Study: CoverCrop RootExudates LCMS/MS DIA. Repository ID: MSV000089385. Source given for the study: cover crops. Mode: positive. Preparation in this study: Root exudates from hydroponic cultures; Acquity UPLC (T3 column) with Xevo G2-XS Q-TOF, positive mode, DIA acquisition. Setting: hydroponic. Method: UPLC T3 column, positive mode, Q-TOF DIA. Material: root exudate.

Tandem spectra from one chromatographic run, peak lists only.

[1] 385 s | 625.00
strong (>30%): 272.238 341.209
medium (5-30%): 84.960 152.068 201.047 222.128 236.144 240.175 252.176 254.190 258.223 270.222 275.164 279.095 342.213 351.216 455.225 485.285

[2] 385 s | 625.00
strong (>30%): 236.144 258.222 272.238 341.209
medium (5-30%): 84.960 201.048 222.129 240.176 252.175 254.191 256.207 266.191 270.222 275.166 279.095 342.214 455.225 485.287

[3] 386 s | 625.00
strong (>30%): 84.960 201.047 236.144 240.175 252.175 254.190 258.222 270.221 272.237 279.094 341.208 485.285
medium (5-30%): 91.054 222.128 256.206 266.191 273.241 480.257

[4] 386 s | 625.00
strong (>30%): 84.960 201.047 236.143 240.175 252.176 254.190 256.207 258.222 266.191 270.221 272.237 279.095 341.209 353.174 431.261 480.258 485.286
medium (5-30%): 349.198

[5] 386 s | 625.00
strong (>30%): 84.960 152.068 201.048 240.176 252.174 254.191 256.206 258.222 266.191 270.222 272.238 279.093 353.172 385.162 431.262 444.200 480.261 483.271

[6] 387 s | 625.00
strong (>30%): 84.960 133.088 152.067 173.051 201.046 240.176 252.175 254.191 258.222 266.191 270.221 272.238 279.094 353.172 385.162 431.261 444.199 485.287

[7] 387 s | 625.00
strong (>30%): 84.960 152.069 183.138 201.047 240.176 252.175 254.191 256.206 258.222 270.222 272.238 279.095 353.172 385.161 389.196 431.262 444.199 485.288

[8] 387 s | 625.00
strong (>30%): 84.960 152.069 173.052 183.138 201.047 240.175 252.175 254.191 256.207 258.222 266.191 270.223 279.094 349.198 373.199 389.194 444.200 485.287

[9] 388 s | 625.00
strong (>30%): 84.960 91.055 134.060 152.068 201.047 240.175 252.175 254.190 258.222 266.192 268.207 270.222 279.094 303.204 347.184 349.198 389.193 485.287

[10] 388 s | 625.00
strong (>30%): 84.960 152.068 173.052 182.118 201.047 240.175 252.175 254.191 258.222 266.190 268.206 270.222 279.093 303.204 347.184 389.193 469.330 485.286

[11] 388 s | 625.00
strong (>30%): 84.960 91.055 100.040 120.045 182.118 201.048 254.192 258.223 270.223 279.095 303.205 469.331
medium (5-30%): 77.040 81.071 240.176 252.175 451.321 557.165

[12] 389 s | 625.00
strong (>30%): 84.960 120.045 201.047 234.129 254.191 258.222 270.222 279.094 303.204 329.137 341.209 373.198 433.310 451.321 469.332 487.341 552.242 557.164

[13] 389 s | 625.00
strong (>30%): 84.960 120.045 234.129 254.191 258.221 270.222 329.137 341.209 373.198 433.310 451.320 469.331 487.343 552.240 557.164
medium (5-30%): 201.046 279.095 483.308

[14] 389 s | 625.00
strong (>30%): 329.136 341.208 373.198 451.321 455.227 469.331 557.163
medium (5-30%): 91.055 120.045 128.062 183.116 201.047 234.129 258.222 330.140 433.310 483.308 552.241

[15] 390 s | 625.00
strong (>30%): 329.136 341.209 455.226
medium (5-30%): 91.054 105.034 115.055 128.062 152.064 183.117 234.128 330.140 342.213 373.199 433.310 451.321 469.331 552.240 557.162

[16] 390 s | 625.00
strong (>30%): 329.136 341.209 455.226
medium (5-30%): 91.054 105.034 115.055 128.062 141.070 152.064 155.085 183.117 270.222 330.140 342.212 373.199 451.321 469.331 557.163

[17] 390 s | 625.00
strong (>30%): 329.136 341.209
medium (5-30%): 84.960 91.054 105.033 115.054 128.062 152.064 155.085 183.117 201.047 258.222 270.222 313.104 319.228 330.139 373.199 455.226

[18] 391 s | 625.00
strong (>30%): 329.136
medium (5-30%): 91.055 105.034 115.054 127.054 128.061 152.064 155.086 183.117 258.222 270.222 313.105 319.227 330.140 341.209 359.184 373.200 455.225

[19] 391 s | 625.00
strong (>30%): 329.136
medium (5-30%): 91.055 105.034 115.055 127.054 128.062 152.064 155.086 173.059 201.047 270.222 279.094 289.188 313.105 330.139 341.208 359.185 455.226

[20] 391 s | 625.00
strong (>30%): 329.136
medium (5-30%): 84.960 91.055 105.034 115.054 127.054 128.062 152.065 173.060 254.191 258.223 270.222 279.094 313.105 330.140 359.185 389.146 455.227

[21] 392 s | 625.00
strong (>30%): 115.055 127.054 313.105 329.136 359.185
medium (5-30%): 84.960 91.054 105.034 117.070 128.061 173.060 254.191 258.222 270.222 280.206 330.140 389.146 455.226

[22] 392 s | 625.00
strong (>30%): 91.054 115.055 127.055 280.206 313.105 329.136 359.186 389.147
medium (5-30%): 84.960 105.034 128.061 173.060 201.047 254.191 258.222 270.222 279.094 455.225

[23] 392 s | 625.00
strong (>30%): 91.054 105.034 115.054 127.054 128.062 134.060 173.059 254.191 258.222 270.222 280.206 313.105 329.137 359.186 373.201 389.147 418.332 475.284

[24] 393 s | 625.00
strong (>30%): 84.960 91.054 115.054 127.054 134.061 152.069 173.059 252.176 254.191 258.222 275.165 280.206 329.136 359.186 373.200 389.147 418.332 475.286

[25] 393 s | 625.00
strong (>30%): 84.960 112.113 115.054 127.054 134.061 152.069 173.060 252.175 254.191 270.222 275.164 279.093 280.207 351.216 373.202 418.332 461.142 475.288

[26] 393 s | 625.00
strong (>30%): 84.960 115.054 127.054 134.060 152.069 173.059 201.047 252.176 254.191 270.221 275.164 279.095 317.219 333.168 351.216 373.202 418.331 461.142

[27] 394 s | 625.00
strong (>30%): 84.960 91.055 115.055 127.055 134.060 152.069 173.059 201.047 254.191 270.222 275.165 279.095 317.219 333.168 373.203 418.331 461.142 485.286

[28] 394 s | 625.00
strong (>30%): 84.960 115.054 127.054 134.060 152.069 173.060 201.047 252.175 254.191 270.222 272.238 279.095 317.220 333.168 339.196 373.201 461.144 601.188

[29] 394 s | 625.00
strong (>30%): 84.960 134.060 152.069 201.047 254.190 272.238 279.094 317.220 333.168 373.208 391.210 601.189
medium (5-30%): 115.055 127.054 173.059 266.191 270.222 615.168

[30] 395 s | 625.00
strong (>30%): 134.060 391.209 601.189
medium (5-30%): 84.960 115.055 152.069 201.047 254.192 266.191 270.222 272.238 279.093 282.223 317.220 333.168 373.202 461.142 602.194
